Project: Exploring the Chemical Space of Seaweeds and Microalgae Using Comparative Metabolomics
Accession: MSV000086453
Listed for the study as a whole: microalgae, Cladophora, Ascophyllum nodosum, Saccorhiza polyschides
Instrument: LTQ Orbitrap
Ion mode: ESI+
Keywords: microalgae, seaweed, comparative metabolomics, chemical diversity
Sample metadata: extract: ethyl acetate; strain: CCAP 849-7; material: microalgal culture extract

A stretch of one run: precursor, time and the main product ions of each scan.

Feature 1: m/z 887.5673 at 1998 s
887.5657 (100), 284.0667 (20), 389.4147 (16), 472.4168 (10), 807.1935 (9), 537.5038 (9), 645.0826 (8), 418.4740 (8), 658.6297 (8), 840.9298 (8), 839.8558 (7), 520.4254 (6), 286.7357 (6), 258.7200 (6), 538.6555 (6), 851.8831 (6), 817.0946 (6), 329.1217 (6)

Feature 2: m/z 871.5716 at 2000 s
871.5705 (100), 593.2738 (20), 284.0664 (11), 389.4345 (5), 533.2532 (5), 472.4126 (4), 418.4688 (4), 274.2340 (3), 302.3421 (3), 329.1308 (3), 748.2381 (3), 518.9114 (3), 389.3699 (3), 537.4933 (3), 422.2092 (3), 571.5720 (3), 611.0300 (3), 366.8400 (3)

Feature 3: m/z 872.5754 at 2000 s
872.5748 (100), 284.0671 (13), 594.2782 (10), 840.9361 (8), 389.4353 (8), 645.0567 (8), 593.2762 (7), 329.1141 (7), 418.5004 (6), 472.4535 (5), 389.3986 (5), 632.4194 (5), 251.9773 (5), 821.1565 (4), 870.6581 (4), 494.8850 (4), 748.7606 (4), 258.7111 (4)

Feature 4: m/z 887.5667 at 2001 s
887.5651 (100), 284.0665 (18), 645.0767 (13), 472.4471 (12), 418.5042 (11), 389.4259 (11), 839.9044 (9), 329.1220 (7), 389.3723 (7), 672.7524 (7), 373.2937 (7), 617.0700 (6), 617.6461 (6), 302.3659 (6), 594.9972 (5), 832.3423 (5), 610.9187 (5), 269.0853 (5)

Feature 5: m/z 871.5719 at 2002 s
871.5702 (100), 593.2749 (19), 284.0662 (11), 389.4229 (6), 645.0587 (5), 807.1880 (5), 389.4554 (5), 840.9130 (4), 472.4649 (4), 533.2552 (4), 738.3157 (4), 617.0886 (4), 251.9890 (4), 666.7264 (4), 749.0667 (4), 476.9401 (4), 855.9579 (3), 373.3051 (3)

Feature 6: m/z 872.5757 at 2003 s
872.5735 (100), 284.0663 (18), 389.4660 (15), 807.2032 (11), 373.3268 (8), 645.0740 (8), 472.4937 (8), 820.2354 (8), 274.2785 (7), 699.4461 (6), 537.5895 (6), 377.0882 (6), 746.8200 (6), 283.8733 (6), 784.8265 (6), 375.1140 (6), 597.3017 (6), 612.4152 (5)

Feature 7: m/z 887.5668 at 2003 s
887.5649 (100), 284.0669 (17), 389.4513 (15), 645.0609 (11), 609.2699 (10), 472.4699 (9), 249.9000 (9), 840.9075 (8), 274.2665 (7), 251.9784 (7), 692.9357 (6), 381.3326 (6), 749.6313 (6), 461.4783 (6), 470.7830 (6), 418.5152 (6), 504.4701 (5), 284.1621 (5)

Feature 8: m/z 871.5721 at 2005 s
871.5695 (100), 593.2744 (17), 284.0653 (11), 389.4608 (7), 645.0511 (6), 533.2521 (6), 418.5023 (6), 472.4526 (5), 807.1872 (5), 373.2944 (5), 715.6718 (5), 301.2155 (4), 335.0358 (4), 840.9078 (4), 820.2454 (4), 329.1073 (4), 332.2399 (4), 274.2574 (4)

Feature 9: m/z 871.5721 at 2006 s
284.0663 (100), 594.2770 (49), 645.0701 (48), 389.4327 (46), 335.0227 (39), 373.2794 (36), 472.4314 (34), 715.6412 (32), 231.2604 (32), 329.0418 (32), 302.3528 (29), 617.0550 (29), 473.9301 (25), 298.1293 (25), 277.9034 (24), 437.7068 (24), 368.1171 (24), 551.9263 (23)

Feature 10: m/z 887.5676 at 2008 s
887.5651 (100), 284.0663 (20), 645.0657 (12), 389.4438 (12), 537.5630 (8), 389.3716 (7), 389.4105 (7), 249.8985 (7), 807.1991 (7), 253.1854 (6), 675.9141 (6), 709.1454 (6), 623.8959 (6), 236.0007 (6), 724.2187 (5), 694.9523 (5), 415.1278 (5), 546.2853 (5)

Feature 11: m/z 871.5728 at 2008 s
284.0660 (100), 594.2815 (72), 418.5036 (65), 645.0635 (63), 389.4366 (58), 807.2093 (56), 389.4509 (55), 302.3661 (49), 251.9778 (49), 839.9142 (48), 715.6639 (48), 617.0787 (44), 389.4716 (42), 472.4465 (41), 373.2930 (39), 855.5648 (38), 477.0869 (37), 296.3152 (34)

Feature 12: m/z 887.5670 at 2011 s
887.5657 (100), 284.0660 (21), 389.4539 (16), 645.0593 (9), 302.3560 (9), 373.2781 (7), 749.9493 (7), 725.0577 (7), 249.8814 (6), 370.0379 (6), 839.8831 (6), 481.7720 (6), 299.8511 (6), 374.1462 (6), 307.7770 (5), 639.2191 (5), 373.1580 (5), 539.0140 (5)

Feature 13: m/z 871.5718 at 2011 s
284.0657 (100), 389.4604 (90), 645.0594 (60), 373.2960 (48), 472.4530 (43), 594.2781 (41), 418.5060 (39), 839.9171 (35), 840.9304 (35), 593.2651 (34), 258.9335 (34), 251.9768 (32), 254.7644 (32), 451.7404 (30), 673.5297 (30), 584.2650 (30), 302.3694 (30), 302.3091 (28)

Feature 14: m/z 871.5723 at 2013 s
871.5703 (100), 593.2738 (19), 284.0667 (15), 645.0687 (7), 302.3607 (7), 249.8858 (6), 537.5311 (6), 472.4441 (5), 389.4502 (5), 258.7254 (5), 696.0773 (5), 335.0274 (5), 673.7678 (5), 779.9691 (5), 841.9349 (5), 389.4206 (4), 373.2872 (4), 329.1275 (4)

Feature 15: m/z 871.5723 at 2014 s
284.0658 (100), 389.4691 (92), 302.3680 (60), 472.4475 (58), 594.2776 (56), 593.2714 (53), 373.2931 (44), 774.4229 (43), 807.1967 (42), 251.9760 (42), 537.5428 (37), 293.0385 (36), 869.3248 (36), 468.4143 (33), 805.5526 (33), 385.3583 (33), 590.7303 (33), 297.8303 (31)

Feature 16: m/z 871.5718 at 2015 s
871.5705 (100), 593.2750 (20), 284.0670 (17), 389.4594 (10), 645.0538 (10), 537.5228 (7), 258.7147 (7), 356.2330 (7), 418.4873 (6), 274.2451 (6), 373.2823 (6), 302.3543 (6), 843.7422 (6), 472.4303 (6), 251.9739 (6), 840.9407 (6), 538.0085 (5), 690.5605 (5)

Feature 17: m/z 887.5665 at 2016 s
887.5661 (100), 284.0671 (25), 472.4541 (12), 645.0528 (12), 418.5093 (11), 609.2693 (10), 482.5476 (10), 537.5502 (10), 335.0374 (10), 389.4366 (9), 389.4591 (9), 737.4395 (8), 258.7281 (8), 251.9725 (8), 302.3734 (8), 373.2980 (8), 296.9771 (8), 539.4917 (7)

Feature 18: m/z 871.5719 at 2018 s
871.5700 (100), 593.2739 (14), 284.0668 (13), 389.4767 (6), 645.0297 (6), 472.4481 (6), 807.1921 (6), 335.0346 (4), 258.7296 (4), 563.9213 (4), 811.0328 (4), 551.4045 (4), 680.4856 (4), 857.1516 (4), 696.7568 (4), 413.2416 (4), 323.3611 (4), 386.8951 (4)

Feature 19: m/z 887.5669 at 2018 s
887.5650 (100), 284.0667 (19), 645.0197 (12), 389.4470 (11), 251.9625 (9), 472.4315 (8), 329.0926 (8), 418.4830 (8), 637.8762 (6), 356.8958 (6), 760.0839 (6), 246.7401 (6), 285.2216 (6), 291.7240 (5), 402.0052 (5), 536.3664 (5), 443.0815 (5), 610.8258 (5)

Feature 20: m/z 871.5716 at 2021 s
871.5703 (100), 593.2742 (18), 284.0665 (12), 389.4466 (6), 472.4553 (6), 418.5065 (5), 373.2994 (5), 645.0263 (5), 333.2233 (5), 537.5494 (4), 404.7765 (4), 818.2656 (4), 795.4985 (4), 251.9713 (4), 508.5112 (4), 627.3495 (3), 304.7305 (3), 824.4322 (3)

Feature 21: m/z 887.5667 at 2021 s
887.5653 (100), 284.0659 (21), 389.4718 (15), 645.0363 (12), 807.1936 (9), 389.4490 (8), 472.4786 (8), 609.2781 (7), 335.0567 (7), 447.9260 (7), 840.9370 (7), 274.2732 (7), 316.3288 (6), 591.2549 (5), 851.6486 (5), 499.0424 (5), 282.1714 (5), 529.1602 (4)

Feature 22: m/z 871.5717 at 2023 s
871.5696 (100), 593.2752 (15), 284.0669 (14), 389.4723 (10), 645.0939 (8), 373.3080 (6), 472.4626 (5), 807.1882 (5), 820.2822 (4), 302.3767 (4), 249.8037 (4), 258.2302 (4), 715.6825 (4), 541.8502 (4), 634.8348 (4), 363.2456 (4), 408.3408 (4), 461.0653 (4)

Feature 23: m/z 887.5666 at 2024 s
887.5647 (100), 284.0669 (15), 389.4604 (11), 645.0961 (7), 472.4944 (6), 609.2690 (6), 807.1963 (6), 537.5875 (5), 335.0637 (5), 274.2812 (5), 876.0815 (5), 617.1345 (5), 331.2516 (5), 820.2846 (4), 456.5060 (4), 764.1226 (4), 705.7236 (4), 519.5981 (4)

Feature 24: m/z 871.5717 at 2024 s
284.0662 (100), 645.1013 (57), 389.4674 (53), 329.1315 (51), 807.1880 (49), 839.9792 (49), 472.4856 (44), 748.6091 (43), 594.2794 (43), 373.3249 (43), 820.2783 (35), 251.9914 (33), 726.0335 (29), 327.9768 (29), 232.0175 (28), 504.6038 (27), 589.6223 (26)

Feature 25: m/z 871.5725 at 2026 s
871.5704 (100), 593.2753 (19), 284.0666 (15), 389.4533 (12), 274.2810 (8), 472.4928 (7), 389.4385 (7), 645.1404 (7), 258.7260 (6), 329.1536 (5), 748.3820 (5), 704.5234 (5), 584.1770 (5), 612.5185 (5), 580.4756 (5), 748.4376 (5), 252.0064 (5), 867.6188 (5)

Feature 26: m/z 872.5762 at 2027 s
872.5758 (100), 284.0660 (19), 645.1296 (13), 389.4432 (10), 807.1992 (9), 472.4922 (9), 252.0042 (7), 537.5880 (7), 389.4682 (6), 584.3640 (6), 653.6402 (6), 624.9699 (6), 327.8850 (6), 296.9087 (6), 373.3263 (5), 375.2382 (5), 505.2033 (5), 770.5689 (5)

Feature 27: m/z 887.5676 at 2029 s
887.5654 (100), 284.0667 (15), 645.1370 (11), 389.4673 (10), 472.5085 (8), 609.2650 (6), 379.0068 (5), 367.1638 (5), 252.0036 (5), 448.0125 (5), 594.7802 (5), 559.3489 (5), 671.9327 (5), 749.5992 (5), 826.8203 (5), 330.0202 (4), 285.8855 (4), 468.2690 (4)

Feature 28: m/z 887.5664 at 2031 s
887.5655 (100), 284.0672 (17), 389.4680 (13), 645.1238 (10), 807.1970 (6), 839.9000 (6), 274.2523 (6), 418.4974 (6), 645.3779 (5), 373.2934 (5), 689.2468 (5), 255.1475 (5), 725.1476 (5), 375.9086 (4), 837.1866 (4), 291.3568 (4)

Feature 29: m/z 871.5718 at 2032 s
871.5709 (100), 593.2753 (16), 284.0655 (11), 389.4590 (8), 645.1427 (7), 807.1955 (7), 418.5043 (6), 617.0787 (5), 840.9134 (5), 472.4484 (4), 592.2681 (4), 559.8625 (4), 820.2856 (4), 565.8425 (4), 338.6621 (4), 384.0247 (4), 556.5303 (4), 822.6885 (4)

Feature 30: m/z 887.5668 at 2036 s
887.5660 (100), 284.0672 (14), 645.1536 (10), 609.2687 (9), 840.9305 (7), 335.0437 (7), 329.1582 (6), 537.5558 (6), 249.8987 (5), 274.2639 (5), 302.3771 (5), 757.3951 (5), 559.6879 (5), 799.7230 (5), 384.3097 (4), 460.9832 (4), 595.8187 (4), 356.9181 (4)

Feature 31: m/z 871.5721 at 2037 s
871.5707 (100), 593.2745 (19), 284.0667 (17), 389.4583 (12), 645.1406 (9), 418.4659 (7), 840.9155 (7), 533.2551 (6), 537.4919 (6), 443.7970 (6), 274.2329 (6), 472.4082 (5), 807.2014 (5), 535.6890 (5), 426.2394 (5), 258.7395 (5), 390.6974 (5), 377.4453 (5)

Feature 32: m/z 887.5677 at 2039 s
887.5659 (100), 284.0667 (16), 645.1533 (11), 389.4507 (10), 389.4243 (9), 820.2875 (8), 329.1601 (6), 472.4611 (6), 654.7068 (5), 515.2513 (5), 839.9214 (5), 512.3403 (5), 607.7888 (5), 737.5333 (5), 387.8166 (5), 482.0846 (5), 389.3599 (5), 366.7764 (4)

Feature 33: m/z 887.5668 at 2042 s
887.5661 (100), 284.0672 (13), 645.1210 (10), 472.4410 (7), 418.4908 (7), 322.2027 (5), 545.3272 (5), 335.0287 (5), 857.2185 (5), 252.0020 (4), 271.2897 (4), 249.8840 (4), 570.1453 (4), 401.7482 (4), 389.4543 (4), 454.1088 (4), 826.8133 (4), 257.9427 (4)

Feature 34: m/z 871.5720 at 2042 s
871.5699 (100), 593.2763 (16), 284.0670 (15), 389.4620 (13), 645.1352 (10), 472.4686 (10), 329.1503 (8), 550.9709 (7), 446.2323 (6), 524.0355 (6), 714.1884 (6), 744.4467 (6), 831.7285 (6), 373.3098 (5), 249.9000 (5), 227.1086 (5), 419.1501 (5), 412.4401 (5)

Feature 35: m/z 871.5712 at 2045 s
871.5692 (100), 593.2725 (18), 284.0663 (14), 389.4529 (11), 807.1895 (9), 645.1290 (8), 373.3041 (7), 329.1489 (7), 335.0477 (6), 636.2219 (6), 341.9579 (6), 617.0986 (6), 667.2550 (5), 794.0948 (5), 806.3004 (5), 426.6776 (5), 851.5944 (5), 772.9359 (5)

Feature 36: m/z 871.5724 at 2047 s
871.5703 (100), 284.0667 (19), 593.2739 (17), 645.1422 (11), 389.4687 (10), 472.4512 (8), 418.4975 (6), 302.3697 (5), 373.2946 (5), 448.0134 (5), 809.5437 (5), 666.5591 (5), 244.1454 (5), 628.9111 (5), 498.8459 (5), 255.2781 (5), 820.2744 (5), 750.1309 (5)

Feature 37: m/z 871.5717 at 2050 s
871.5703 (100), 284.0666 (15), 389.4725 (12), 645.1412 (10), 593.2735 (9), 335.0531 (8), 252.0078 (7), 533.2510 (7), 472.4756 (7), 537.5768 (7), 258.7405 (6), 329.1509 (5), 630.0168 (5), 707.4799 (5), 258.8379 (5), 664.7444 (4), 668.2943 (4), 246.0535 (4)

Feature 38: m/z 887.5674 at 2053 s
284.0670 (100), 645.1379 (68), 389.4556 (63), 472.4893 (45), 329.1515 (41), 645.2110 (35), 534.3845 (32), 748.5367 (31), 599.7216 (31), 654.7446 (30), 258.7146 (29), 420.3723 (29), 654.4629 (29), 390.3251 (29), 285.1077 (27), 249.9106 (25), 748.5884 (25), 532.9480 (24)

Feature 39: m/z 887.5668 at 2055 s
887.5661 (100), 284.0664 (14), 389.4728 (13), 609.2675 (12), 645.1250 (9), 472.4640 (7), 807.1874 (6), 418.5133 (6), 820.2690 (6), 840.9283 (6), 658.7531 (5), 373.3040 (5), 562.0627 (5), 834.3872 (5), 534.5392 (5), 534.9228 (5), 750.8240 (4), 577.1904 (4)

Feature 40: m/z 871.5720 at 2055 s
871.5708 (100), 284.0671 (17), 389.4624 (16), 593.2739 (16), 645.1350 (11), 840.9321 (9), 249.8971 (8), 807.1780 (8), 302.3786 (7), 820.2611 (7), 341.2876 (7), 274.2672 (7), 258.7302 (6), 373.3067 (6), 744.6500 (6), 787.4415 (6), 847.2520 (6), 563.2740 (5)

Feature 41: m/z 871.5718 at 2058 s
871.5704 (100), 593.2772 (24), 284.0666 (18), 645.1202 (9), 472.4433 (8), 274.2535 (6), 715.6548 (6), 343.7817 (6), 258.7281 (6), 561.5134 (5), 599.6380 (5), 275.9591 (5), 759.9542 (5), 612.0239 (5), 703.8256 (5), 269.2097 (5), 241.2183 (5), 351.8448 (4)

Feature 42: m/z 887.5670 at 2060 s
887.5651 (100), 284.0671 (13), 389.4785 (12), 609.2683 (11), 418.5038 (8), 807.1977 (6), 373.2959 (6), 645.1232 (6), 537.5438 (5), 329.1424 (5), 715.4944 (5), 839.9227 (4), 840.6989 (4), 765.4489 (4), 874.7778 (4), 395.4812 (4), 711.5513 (4), 647.7354 (4)

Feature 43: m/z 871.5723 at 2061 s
871.5704 (100), 284.0669 (18), 593.2719 (13), 472.4357 (10), 329.1380 (8), 645.1143 (8), 418.4927 (7), 537.5242 (7), 840.9305 (6), 274.2473 (6), 373.2814 (5), 251.9953 (5), 335.0222 (5), 302.3593 (5), 846.8241 (5), 858.3831 (5), 493.3952 (5), 438.9564 (5)

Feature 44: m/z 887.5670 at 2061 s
284.0672 (100), 645.1091 (61), 472.4361 (46), 617.0617 (38), 389.4728 (37), 249.8860 (36), 258.7405 (35), 373.2856 (34), 389.4264 (33), 274.2517 (32), 597.4603 (32), 686.7133 (31), 393.8196 (30), 369.3983 (30), 600.6676 (29), 622.8146 (29), 560.6078 (29), 322.0568 (28)

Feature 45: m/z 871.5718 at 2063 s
871.5712 (100), 284.0676 (24), 593.2772 (14), 807.1928 (13), 389.4344 (11), 389.4550 (11), 373.3106 (10), 645.1481 (10), 840.9421 (9), 472.4708 (9), 335.0445 (9), 503.1697 (9), 820.2844 (8), 537.5618 (8), 617.1024 (8), 274.2661 (7), 753.3249 (7), 367.6563 (7)

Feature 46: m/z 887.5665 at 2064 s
284.0670 (100), 389.4616 (68), 472.4689 (63), 807.1880 (47), 537.5673 (43), 373.3071 (40), 389.4224 (39), 670.3654 (36), 329.1483 (36), 712.4747 (35), 777.3274 (34), 542.8347 (34), 335.0462 (34), 811.7877 (33), 319.2993 (33), 800.5989 (32), 238.2175 (31), 820.1779 (30)

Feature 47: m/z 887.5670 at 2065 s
887.5645 (100), 284.0669 (17), 389.4808 (13), 645.1023 (8), 472.4403 (7), 329.1338 (7), 537.5266 (6), 249.8845 (6), 609.2682 (6), 839.8824 (5), 418.4917 (5), 239.0071 (5), 807.2004 (5), 366.0262 (5), 367.3347 (5), 791.0333 (5), 592.1218 (5), 521.2835 (5)

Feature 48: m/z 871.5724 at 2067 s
871.5697 (100), 284.0663 (21), 593.2751 (14), 389.4520 (12), 302.3614 (9), 373.2853 (9), 645.1174 (9), 472.4375 (8), 389.4756 (8), 249.8856 (8), 617.0649 (7), 839.8947 (7), 324.9330 (6), 325.3831 (6), 466.4357 (6), 414.2027 (5), 712.7639 (5), 685.6915 (5)

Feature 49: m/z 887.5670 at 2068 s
887.5657 (100), 284.0664 (12), 472.4308 (6), 537.5154 (6), 807.1985 (5), 252.0089 (4), 274.2456 (4), 259.7961 (4), 770.1562 (4), 261.8806 (4), 380.8105 (4), 748.7506 (4), 259.7426 (3), 480.4598 (3), 306.2886 (3), 348.1317 (3), 348.1375 (3)

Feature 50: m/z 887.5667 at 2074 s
284.0662 (100), 389.4630 (83), 645.1161 (68), 251.9985 (53), 472.4902 (53), 249.9111 (50), 807.2018 (49), 767.0362 (47), 447.9992 (39), 458.7416 (39), 444.2585 (38), 329.1401 (37), 688.7934 (36), 869.7273 (35), 581.6915 (34), 757.6356 (33), 335.0610 (33), 266.0450 (31)

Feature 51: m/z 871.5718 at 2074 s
871.5710 (100), 593.2746 (22), 284.0668 (20), 389.4584 (13), 645.0974 (12), 329.1313 (9), 807.2008 (8), 472.4442 (8), 274.2522 (7), 302.3629 (6), 523.9838 (6), 738.4843 (6), 500.8079 (6), 818.7648 (6), 258.8596 (6), 537.5319 (6), 228.7973 (6), 251.9947 (5)

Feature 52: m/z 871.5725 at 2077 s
871.5693 (100), 284.0666 (17), 389.4629 (14), 593.2731 (13), 645.0887 (8), 472.4679 (8), 840.9304 (8), 715.6852 (7), 389.4070 (6), 593.4386 (6), 617.0981 (6), 306.7880 (6), 274.2691 (6), 719.4060 (5), 503.6000 (5), 272.7814 (5), 749.0150 (5), 781.9637 (5)

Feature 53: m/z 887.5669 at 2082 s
284.0662 (100), 389.4392 (61), 645.0444 (59), 472.4607 (49), 807.2115 (47), 373.3046 (41), 335.0409 (41), 840.9384 (40), 537.5574 (38), 794.4714 (36), 343.8022 (34), 274.2640 (33), 520.1798 (31), 270.7838 (31), 399.2767 (31), 547.8979 (29), 816.3589 (29), 558.1390 (28)

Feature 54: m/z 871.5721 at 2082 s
871.5704 (100), 284.0672 (25), 593.2738 (18), 389.4725 (14), 645.0599 (12), 418.4735 (9), 472.4159 (8), 807.2072 (8), 284.1658 (7), 749.8625 (7), 728.6080 (7), 390.2857 (7), 537.5221 (6), 801.7554 (6), 628.0538 (6), 748.6918 (6), 548.3950 (6), 580.1442 (6)

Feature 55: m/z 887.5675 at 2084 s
284.0673 (100), 645.0453 (78), 389.4603 (76), 840.8937 (59), 472.4461 (54), 302.3647 (51), 418.4996 (48), 609.2671 (43), 335.0327 (42), 537.5394 (42), 242.9150 (41), 742.8701 (40), 713.6688 (40), 317.3597 (38), 389.4369 (38), 624.0079 (38), 275.2238 (37), 566.6277 (36)

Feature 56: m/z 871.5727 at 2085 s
871.5711 (100), 284.0673 (23), 593.2766 (15), 389.4557 (13), 472.4308 (10), 335.0194 (9), 418.4854 (9), 839.8632 (9), 645.0228 (8), 302.3559 (8), 373.2779 (8), 840.9274 (8), 527.1593 (8), 715.6386 (7), 617.0524 (7), 329.0961 (7), 480.1344 (7), 537.5232 (6)

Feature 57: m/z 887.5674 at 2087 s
887.5657 (100), 284.0670 (13), 389.4489 (11), 645.0361 (9), 609.2679 (8), 472.4342 (7), 807.2109 (6), 373.2778 (6), 249.8825 (5), 335.0229 (4), 384.7431 (4), 841.0642 (4), 702.9229 (4), 748.8000 (4), 452.4301 (4), 284.1875 (4), 465.1374 (4), 703.7138 (4)

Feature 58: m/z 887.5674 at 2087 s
284.0660 (100), 389.4605 (61), 389.4175 (55), 645.0411 (54), 418.4788 (44), 519.9936 (43), 789.0398 (42), 617.0400 (39), 472.4240 (38), 644.6133 (34), 536.4676 (33), 294.1011 (33), 335.0193 (32), 393.7745 (32), 495.3873 (32), 376.2924 (30), 329.1019 (30), 504.1168 (30)

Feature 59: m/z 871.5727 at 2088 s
871.5709 (100), 593.2745 (19), 284.0668 (19), 389.4507 (18), 645.0094 (12), 418.4590 (11), 820.2967 (8), 472.4022 (8), 839.8138 (8), 840.9371 (7), 373.2591 (7), 302.3405 (7), 537.4857 (7), 666.3201 (7), 715.5952 (6), 657.9705 (6), 527.0688 (6), 510.8058 (6)

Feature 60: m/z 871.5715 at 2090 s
871.5693 (100), 284.0672 (22), 593.2726 (17), 389.4613 (16), 644.9959 (12), 418.4827 (9), 335.0189 (8), 533.2485 (8), 807.2028 (8), 329.0772 (8), 274.2425 (7), 752.0923 (7), 551.3179 (7), 373.2772 (7), 481.5017 (6), 661.7073 (6), 467.1141 (6), 555.0932 (6)
